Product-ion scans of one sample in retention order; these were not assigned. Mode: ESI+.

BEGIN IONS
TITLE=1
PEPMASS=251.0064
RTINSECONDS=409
57.0353 6
59.0513 3
68.0511 6
70.0609 3
72.0511 3
76.9301 3
78.9875 6
79.9458 3
80.9745 3
82.9811 3
84.0458 16
85.0343 3
87.0418 3
97.0314 6
98.0655 3
102.0606 3
114.0619 3
124.0939 3
128.0720 9
130.0502 12
134.9924 3
140.9447 9
152.0746 6
158.9548 100
161.1434 3
162.0546 2
162.8104 2
170.0898 3
176.9745 6
178.0155 3
188.0980 3
195.1204 3
196.9741 15
205.1359 3
223.9859 36
233.0613 3
END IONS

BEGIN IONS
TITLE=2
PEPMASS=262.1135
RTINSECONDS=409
44.0534 12
56.0525 6
60.0850 12
70.0303 18
71.0667 6
72.0857 6
74.0268 18
76.0415 6
82.8954 6
84.0484 49
85.0343 6
86.0990 43
87.0562 12
88.0411 6
90.0569 18
97.0286 6
98.9848 12
101.0720 12
102.0450 6
107.1020 6
111.0620 6
126.0648 6
130.0534 34
133.0677 12
136.0477 6
138.0697 6
141.0548 6
142.0346 18
147.0799 18
148.0958 6
158.9566 18
166.9591 12
170.0275 6
184.9693 100
202.9858 18
244.0439 12
END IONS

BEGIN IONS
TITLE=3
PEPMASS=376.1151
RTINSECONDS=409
43.0185 4
55.0543 8
60.0447 12
70.0327 8
72.0797 8
81.0352 4
84.0458 21
96.0469 8
97.0300 8
98.0655 21
102.0592 12
108.0465 8
109.0290 12
118.0832 4
126.0601 62
127.0419 12
127.9305 4
130.0534 8
133.0531 4
136.0608 4
138.0582 100
144.0685 65
148.0616 8
168.0723 30
170.0293 4
173.9865 4
183.1238 12
184.0797 4
184.9693 12
186.0834 50
201.1359 12
202.9878 4
204.0946 21
211.1025 4
240.1538 4
244.1076 4
END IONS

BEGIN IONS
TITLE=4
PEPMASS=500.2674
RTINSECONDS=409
70.0668 19
84.0458 19
97.0328 19
116.0653 19
119.0135 19
127.0451 19
138.0598 19
144.0702 37
186.0930 19
201.9140 19
203.0759 19
204.0966 19
213.0304 19
213.8496 19
251.1133 19
260.2546 37
269.1280 19
276.2782 19
278.0400 19
289.0221 19
291.2195 19
296.1084 19
328.2133 19
329.1917 37
348.0898 37
357.1972 19
358.0902 19
362.2750 19
363.1235 19
385.1811 19
387.0064 19
394.3341 19
403.2135 37
406.9812 19
439.6698 19
500.2608 100
END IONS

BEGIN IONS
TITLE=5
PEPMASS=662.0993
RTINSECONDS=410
64.0303 2
136.0624 4
151.1332 2
200.9307 2
214.0901 2
217.0014 2
226.0751 7
227.0736 2
233.8730 2
234.1224 2
234.9252 2
249.0531 2
265.0238 2
286.0242 2
296.9506 4
314.9875 2
329.0209 7
332.1562 2
347.0365 2
383.9904 4
411.4189 2
425.7025 2
426.0447 2
427.0055 100
428.0574 2
435.1932 2
437.1009 2
452.1276 2
458.9364 2
459.2466 2
497.0786 2
518.0535 2
522.0693 2
534.3884 2
537.2185 2
560.2388 2
END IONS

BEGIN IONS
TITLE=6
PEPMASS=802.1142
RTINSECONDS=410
70.1045 6
79.9270 6
114.0558 6
123.0222 6
133.8600 6
226.0667 6
246.7717 6
260.0914 6
286.8758 6
324.9928 6
343.4044 6
348.0819 12
357.0963 6
372.9370 6
397.3595 6
426.0273 6
427.0055 100
428.0428 6
505.0785 6
523.8176 6
549.5130 6
564.7518 5
565.6974 5
565.9749 5
575.1190 6
599.0357 23
630.1106 18
662.4016 6
662.6222 6
682.3418 6
702.3431 6
729.2712 6
742.4733 6
761.1389 6
793.8146 6
798.4541 12
END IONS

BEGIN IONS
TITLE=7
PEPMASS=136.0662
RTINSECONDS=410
40.0180 1
40.9983 1
42.0379 1
43.0176 1
44.9241 1
46.0311 1
51.9663 1
54.0009 1
55.0302 2
65.0168 6
65.9676 1
67.0323 6
68.0452 1
77.0151 1
78.0695 1
79.9633 1
82.0440 4
84.8762 1
86.9106 1
88.9758 1
90.0968 1
91.0572 2
92.0280 24
92.9606 1
94.0464 11
95.0604 1
95.9999 1
96.1046 1
99.8914 1
101.0168 1
102.1059 1
104.0407 1
107.0640 1
109.0523 6
119.0410 100
136.0672 41
END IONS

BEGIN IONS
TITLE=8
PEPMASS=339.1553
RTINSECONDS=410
60.0479 17
67.9884 17
70.0679 17
84.0406 17
86.0989 51
92.0307 17
96.0467 34
97.0257 17
102.0633 17
109.0523 17
110.0334 17
119.0364 97
122.8787 17
126.0584 34
127.0386 17
136.0688 100
138.0597 34
139.0522 17
144.0717 51
155.0839 34
156.0919 17
167.0806 34
181.0640 34
182.0829 17
186.0813 17
194.0146 17
224.2717 17
234.2662 15
235.7334 15
247.0563 17
255.0658 17
256.1016 17
265.0303 17
288.2457 17
293.1097 17
304.1791 17
END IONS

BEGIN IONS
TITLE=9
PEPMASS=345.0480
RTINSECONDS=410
44.0487 4
57.0331 4
70.0667 6
75.0447 3
80.9757 4
84.0831 4
97.0285 3
98.9861 100
110.0599 6
112.0415 5
123.0595 6
127.0893 22
128.0782 1
128.9800 1
130.9346 1
133.0675 1
136.0639 16
138.0564 1
139.0903 1
139.9253 1
148.0648 1
151.0536 1
152.0536 1
155.0787 1
156.0691 5
168.0375 1
170.0419 1
173.0995 26
176.0650 3
185.0934 3
190.0825 3
219.1075 4
229.0960 3
230.0841 4
247.1071 6
310.0580 3
END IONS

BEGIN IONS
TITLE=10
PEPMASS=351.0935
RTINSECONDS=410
76.0243 9
80.0526 14
84.0431 9
85.0290 9
97.0368 5
98.0361 5
98.9874 9
101.0168 5
119.0256 14
123.0579 100
136.0656 77
136.9374 9
137.0690 77
138.0729 9
139.0572 9
144.0127 5
145.0619 5
147.0593 5
155.0874 5
162.0347 5
171.0697 5
173.1032 9
174.0809 5
177.0379 9
178.0753 9
178.2235 5
179.0538 5
199.0741 5
204.0381 5
205.0350 5
216.9080 23
232.0923 9
250.1029 9
250.9749 9
267.1417 9
330.9428 19
END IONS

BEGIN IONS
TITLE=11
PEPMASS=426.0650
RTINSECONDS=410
97.0299 12
136.0672 100
250.1052 1
END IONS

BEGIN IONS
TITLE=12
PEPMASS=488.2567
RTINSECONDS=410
60.0468 4
70.0667 9
84.0831 26
88.0450 4
97.0327 13
102.0534 4
116.0758 9
119.0425 4
123.0642 4
128.0798 4
129.1077 92
136.0672 100
181.0678 4
186.0890 4
198.1333 4
199.0741 4
209.0957 4
210.1110 4
225.1313 4
226.1255 44
227.1199 4
229.1258 4
237.1293 4
244.1380 61
250.1029 4
276.9978 4
310.1768 4
319.1386 4
320.1512 9
337.1717 13
355.1731 21
373.1836 13
387.0418 9
391.2002 9
470.2254 9
488.2596 70
END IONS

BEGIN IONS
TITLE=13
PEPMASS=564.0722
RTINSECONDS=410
46.0664 7
72.0987 7
75.0800 7
84.0779 7
97.0313 7
129.1109 20
150.9500 7
189.0762 7
200.9384 26
204.0883 7
206.1695 7
216.9949 7
222.1029 7
224.0256 7
226.1298 7
243.0545 13
244.1380 13
250.1074 20
270.0830 7
289.0576 7
294.9774 7
296.9599 33
309.0565 7
314.9796 40
355.1837 7
369.1305 7
370.0491 7
373.1836 7
385.1530 7
392.0485 26
399.1034 7
404.3002 7
411.0109 7
450.0347 100
488.2533 13
564.0667 13
END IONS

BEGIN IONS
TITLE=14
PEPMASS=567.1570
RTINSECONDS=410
130.0548 15
131.0584 10
177.0397 10
179.0406 10
191.0039 5
192.8809 5
209.0592 10
211.0226 10
213.0178 10
215.0224 5
216.9867 5
225.0638 5
226.0875 10
227.0775 5
231.0550 15
245.0612 10
258.0688 10
259.0631 10
260.0843 15
262.0780 15
288.0406 10
291.0202 10
310.1941 15
314.9796 10
334.0590 10
335.0718 20
361.0932 10
362.0767 15
363.0748 20
435.0842 10
437.1034 10
438.1029 100
450.0377 15
492.1085 67
550.1187 10
567.1651 36
END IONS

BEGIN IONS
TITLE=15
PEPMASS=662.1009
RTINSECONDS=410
123.0611 33
191.7991 33
208.2350 33
227.0712 33
231.0465 67
234.1157 67
239.0919 33
243.7539 33
247.2949 33
260.0503 33
273.1891 33
288.0430 33
335.0769 33
340.1070 33
344.7334 33
357.9249 33
387.4152 67
402.7137 33
419.7526 33
426.0413 33
427.0049 33
428.0598 33
436.0873 33
437.0975 67
438.1029 67
442.2338 33
443.8578 33
475.9997 33
477.2823 33
485.2705 33
492.1209 100
493.0161 33
522.0590 67
553.2877 67
567.1550 67
580.8248 67
END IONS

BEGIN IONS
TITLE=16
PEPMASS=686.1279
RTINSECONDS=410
97.0299 1
136.0656 21
232.0923 17
250.1007 5
296.9623 2
314.9796 3
348.0841 2
428.0540 100
444.1035 3
450.0347 13
524.0807 76
542.0889 28
546.0619 4
564.0767 12
664.1417 3
END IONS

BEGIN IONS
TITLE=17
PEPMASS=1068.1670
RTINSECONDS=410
200.9404 2
232.1030 2
250.0941 2
314.9821 3
429.0198 3
450.0317 11
524.0807 3
542.0856 12
546.0718 4
564.0801 12
664.1489 100
665.1489 3
896.1000 2
946.1230 2
951.6772 2
1068.1692 12
END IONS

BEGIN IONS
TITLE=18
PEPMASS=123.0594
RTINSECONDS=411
42.0351 3
53.0385 7
78.0385 27
79.0448 1
80.0526 100
95.0604 2
96.0454 4
106.0341 2
123.0579 17
END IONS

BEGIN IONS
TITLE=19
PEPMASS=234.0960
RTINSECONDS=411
41.0379 2
50.0165 1
53.0396 1
56.0514 8
57.0363 1
66.0339 1
78.0347 3
80.0526 12
83.0386 7
84.0457 11
96.0481 2
98.9819 1
101.0662 1
106.0326 3
111.0470 4
123.0579 100
155.0734 3
173.0829 2
END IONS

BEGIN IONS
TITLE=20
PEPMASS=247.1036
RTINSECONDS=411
56.0482 2
84.0483 6
94.0668 2
112.0444 3
116.0712 1
119.0379 3
123.0595 5
132.0675 1
136.0639 100
148.0665 6
149.0738 3
174.0865 1
176.0613 1
190.0825 1
202.0755 2
229.0939 1
230.0755 2
247.1004 1
END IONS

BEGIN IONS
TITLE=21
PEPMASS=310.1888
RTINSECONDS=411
60.9925 2
70.0667 100
76.0230 6
77.0262 1
78.0211 14
84.0457 12
97.0340 1
98.0612 18
102.0577 2
116.0727 21
118.0158 3
126.0600 14
127.0782 1
130.0500 3
142.0412 1
144.0312 3
145.0196 1
146.0079 3
160.0657 1
162.0275 2
164.0283 7
167.1224 3
172.0269 1
180.0669 2
181.0546 1
195.1202 2
213.1306 69
235.0628 2
247.0651 1
254.1419 2
274.1004 2
310.1916 3
END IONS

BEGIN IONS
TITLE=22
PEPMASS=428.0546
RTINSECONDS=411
53.9833 1
70.0679 5
84.0509 2
97.0327 2
98.0640 4
116.0727 5
118.0540 1
119.0410 1
123.0579 2
126.0631 2
127.0893 1
130.0564 1
136.0672 100
137.0674 6
137.8896 1
138.0663 2
139.1500 1
143.0429 1
146.0079 1
164.1381 1
168.0503 1
175.1245 1
178.0735 1
180.0820 1
191.0447 1
195.1222 2
199.0880 1
200.9364 1
213.1306 11
214.0796 1
217.0032 1
219.2157 1
330.0716 2
348.0815 20
369.0872 2
389.2791 2
END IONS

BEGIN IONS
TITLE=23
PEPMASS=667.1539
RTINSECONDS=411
97.0299 2
136.0672 23
137.0657 2
232.0944 21
233.0932 2
234.0984 1
250.1007 2
348.0867 3
410.0428 1
428.0540 100
429.0606 3
430.0626 6
431.0570 4
444.1065 3
524.0807 59
525.0786 1
526.0839 3
527.0868 4
542.0889 25
544.0933 1
545.0870 2
664.1453 4
END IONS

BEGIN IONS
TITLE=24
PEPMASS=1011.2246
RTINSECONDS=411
450.0347 4
524.0776 3
542.0856 9
546.0685 1
564.0667 4
664.1453 100
END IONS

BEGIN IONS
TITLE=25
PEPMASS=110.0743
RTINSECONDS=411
40.0109 14
41.0370 16
42.0215 14
43.9443 14
45.0269 14
48.9970 14
50.0284 14
50.9160 14
51.0254 14
52.9987 14
54.0340 14
56.0546 82
56.8942 14
62.9909 14
66.0362 49
69.0471 16
71.0726 14
72.0511 14
74.0449 14
79.8742 14
81.0466 66
82.0606 33
83.0643 82
84.0496 14
85.9895 14
90.0795 14
91.0277 14
93.0474 100
94.9700 14
97.9124 14
101.1115 14
102.0819 14
103.9404 14
104.1053 14
108.0859 14
110.0747 33
END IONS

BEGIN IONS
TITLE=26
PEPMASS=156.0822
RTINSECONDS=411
56.0514 9
66.0350 2
68.0510 4
81.0466 10
82.0542 20
83.0630 59
93.0460 35
95.0618 8
110.0747 100
111.0560 1
END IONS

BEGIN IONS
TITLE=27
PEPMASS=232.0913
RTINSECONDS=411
54.0350 2
56.0514 15
57.0289 2
60.0567 5
66.0328 2
68.0499 7
69.0330 7
70.0668 17
70.9353 2
81.0466 11
82.0581 7
83.0618 28
84.0458 2
85.0291 7
93.0488 19
95.0618 7
97.0327 9
98.9875 5
110.0747 100
111.0486 2
112.0921 2
115.0862 2
116.0743 2
117.0576 2
119.0426 2
135.0708 5
136.0656 45
148.0632 5
162.0813 7
173.0756 7
174.0847 5
176.1043 5
186.0872 7
187.0720 5
204.0985 18
214.0777 11
END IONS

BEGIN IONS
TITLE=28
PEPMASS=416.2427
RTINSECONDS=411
70.0691 7
101.0649 1
112.0907 3
115.0907 5
116.0774 1
117.0697 1
127.0941 1
129.0583 2
140.0917 2
145.0637 1
155.0858 2
157.1103 1
158.0965 3
175.1265 7
185.1088 1
212.1512 3
215.1194 1
224.1120 2
227.1243 1
230.1525 1
244.1799 1
245.0944 1
255.1535 21
272.1844 2
295.1562 1
312.1751 6
319.1364 1
324.1647 1
329.2043 1
374.2162 3
381.2111 5
382.1776 3
386.2325 5
398.2338 3
399.2132 8
416.2388 100
END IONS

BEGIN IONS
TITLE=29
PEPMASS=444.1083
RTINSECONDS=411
57.0671 9
70.0691 17
97.0355 17
116.0683 9
120.0722 9
129.0535 9
136.0673 63
144.0718 9
145.0552 9
155.1033 9
156.0499 9
161.0256 9
162.0867 9
162.1869 9
174.0791 9
175.1191 9
175.9532 9
179.0482 9
186.0853 17
194.1009 9
197.0036 9
198.0820 17
200.0947 9
203.8275 9
206.1112 9
211.0636 9
212.0611 9
213.1226 9
214.0797 17
232.0946 35
255.1558 26
264.1138 35
298.0607 17
386.2242 17
416.2474 100
426.2621 17
END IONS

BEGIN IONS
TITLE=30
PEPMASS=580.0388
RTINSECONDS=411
86.0977 8
136.0656 32
138.0466 4
167.8173 4
216.9123 8
232.1031 8
232.9475 4
234.9207 4
250.1142 8
270.8991 4
272.0036 4
275.3282 4
294.1671 4
307.7142 4
308.1063 4
311.0092 8
312.9454 8
315.2792 4
322.1537 4
326.9947 8
329.0105 4
330.9507 8
348.0896 12
350.8692 4
351.9652 4
362.1304 4
365.9837 4
368.0515 4
386.0309 19
408.0449 19
428.0717 8
465.9992 100
484.0055 12
524.0522 8
562.0129 16
580.0465 12
END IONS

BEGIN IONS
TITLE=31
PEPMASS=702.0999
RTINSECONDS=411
45.0580 3
97.0258 3
134.9907 6
162.2102 3
165.0126 3
191.0876 3
192.9025 3
199.9795 3
204.9446 3
214.9545 3
217.0945 3
250.1053 16
270.0509 6
312.9404 6
316.1457 3
330.9507 10
337.6521 3
338.2256 3
346.1337 3
348.0844 6
351.9362 3
373.0644 3
383.7039 3
426.9762 6
445.0076 3
448.0040 3
464.0596 3
466.0144 69
467.1376 3
499.2489 3
507.6810 3
530.0986 3
544.0150 6
544.8347 3
562.0396 32
580.0465 100
END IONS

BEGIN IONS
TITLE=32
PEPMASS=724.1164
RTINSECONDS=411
97.0327 4
136.0656 22
153.8108 4
168.0886 4
187.0835 4
190.1155 4
217.1235 4
232.0946 13
242.0369 4
250.0942 18
259.1244 4
259.8307 4
285.7912 4
302.8865 4
323.3479 4
330.0667 4
330.9405 4
352.9361 4
355.7218 4
357.4149 4
404.2186 4
405.1911 4
408.0477 4
441.4276 9
466.0235 4
486.1536 4
488.0115 30
488.3903 4
491.4325 4
508.4254 4
516.4168 4
531.5751 4
580.0601 13
584.0609 22
602.0593 100
724.1109 18
END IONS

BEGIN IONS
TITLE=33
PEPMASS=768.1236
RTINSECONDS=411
97.0313 7
136.0656 27
221.1887 2
227.1709 2
232.0946 7
250.1009 5
252.2435 2
257.2974 2
261.1349 17
281.1276 2
313.8933 2
330.0718 2
332.1099 2
341.1058 5
354.0829 7
359.1147 2
410.0430 2
428.0484 12
437.2506 5
452.0586 7
452.8059 2
488.0022 2
492.9884 2
508.0421 2
508.2733 2
531.0341 5
532.0320 42
548.0806 5
550.0762 2
558.2643 15
584.0609 5
602.0662 7
628.0518 63
645.0818 5
646.0674 100
768.1140 35
END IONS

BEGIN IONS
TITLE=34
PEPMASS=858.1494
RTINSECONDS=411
136.0656 4
216.9723 2
224.8089 2
230.8502 4
232.0946 4
233.1921 2
250.1053 2
252.7415 4
254.0816 2
261.1417 4
314.9848 4
343.0110 2
348.0844 5
365.6826 2
372.9504 2
390.3837 2
391.7177 2
428.0601 2
428.2142 2
450.0529 5
453.4431 2
466.0720 2
468.9618 2
531.0406 4
532.0353 9
546.0524 9
564.0704 100
584.9818 2
628.0729 9
646.0745 11
686.1243 35
718.0690 9
736.0839 10
767.9076 4
768.1569 5
768.4023 11
END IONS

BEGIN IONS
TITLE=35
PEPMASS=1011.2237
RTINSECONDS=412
428.0455 2
524.0747 3
542.0925 9
564.0604 2
664.1494 100
858.4731 1
1011.2230 2
END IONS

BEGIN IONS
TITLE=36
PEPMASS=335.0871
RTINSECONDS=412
57.0384 2
69.0365 1
75.0460 2
81.0352 8
85.0317 3
97.0327 1
98.9889 100
109.0318 16
123.0596 5
127.0434 8
145.0603 1
155.0228 1
163.0633 3
173.0275 13
261.0508 5
END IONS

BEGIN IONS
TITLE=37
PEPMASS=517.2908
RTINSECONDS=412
81.0326 4
84.0806 4
98.9875 38
123.0611 4
126.0616 4
129.1062 17
136.0656 4
147.9555 2
156.0779 4
157.0962 2
163.0651 2
170.0695 2
173.0275 6
175.1302 4
184.0835 2
185.1031 2
200.1405 4
217.1255 4
250.1031 2
255.1513 2
256.1400 6
261.0622 2
262.1510 6
271.1721 2
282.0945 4
284.1234 2
296.1542 2
312.1826 4
314.1922 8
320.2017 4
323.6917 2
348.0844 4
404.2271 4
450.0290 4
499.3055 4
517.2954 100
END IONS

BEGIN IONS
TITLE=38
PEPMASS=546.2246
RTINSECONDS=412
126.0585 25
136.0656 13
138.0631 19
153.1074 6
168.0686 13
186.0853 13
186.8452 6
204.0945 100
205.8228 6
222.1114 25
246.0965 6
250.0876 6
254.0659 6
257.9741 6
258.1570 6
262.1578 6
264.1207 13
271.1652 6
278.1734 6
285.1572 6
296.9529 13
298.0970 6
314.1747 6
316.1932 6
327.2921 6
332.0612 6
333.0761 6
349.0630 6
353.9296 6
360.1834 6
366.1693 13
374.0939 6
376.2253 6
384.1693 13
450.0231 25
517.2986 25
END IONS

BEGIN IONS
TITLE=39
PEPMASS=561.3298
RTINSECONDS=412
70.0679 15
97.0313 15
102.9142 7
114.9159 7
123.9670 7
127.0893 7
136.0656 15
140.1133 7
141.0882 7
153.0222 15
155.0945 7
155.9761 7
201.9618 7
204.1005 7
213.1411 15
214.1784 7
233.1062 7
250.1098 15
252.1498 30
255.1154 7
289.3374 7
296.9650 7
310.1918 30
348.0870 7
349.2022 30
367.9840 7
372.7876 7
386.0419 7
387.1997 7
407.2447 100
428.9998 7
432.2457 7
440.9553 7
446.2477 7
465.9931 15
543.1139 15
END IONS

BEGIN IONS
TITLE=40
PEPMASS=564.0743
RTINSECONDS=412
97.0286 5
158.0488 5
182.8556 2
185.0973 2
200.9385 20
204.1025 4
213.1308 2
216.9972 5
222.1093 2
232.0882 4
235.0047 2
245.0636 2
247.1205 2
250.1098 25
252.1364 2
252.7885 2
254.0749 2
256.1467 2
257.1238 2
276.0796 2
296.0551 2
296.9577 34
310.1745 2
313.0224 4
314.9798 22
352.0548 4
392.0488 5
392.9926 4
411.0169 4
429.0201 4
450.0410 100
529.2253 4
546.0458 5
547.3438 4
561.3035 5
564.0804 9
END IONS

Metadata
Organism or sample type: Homo sapiens
MS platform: ABI Sciex 6600 TripleTOF
Sample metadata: material: breast cancer cells; genotype: YEATS9 knockdown; strain: MCF-7; chromatography: Reversed phase; ACQUITY UPLC BEH Amide (100 x 2.1mm,1.7um); sample source: MCF-7 cell
Title: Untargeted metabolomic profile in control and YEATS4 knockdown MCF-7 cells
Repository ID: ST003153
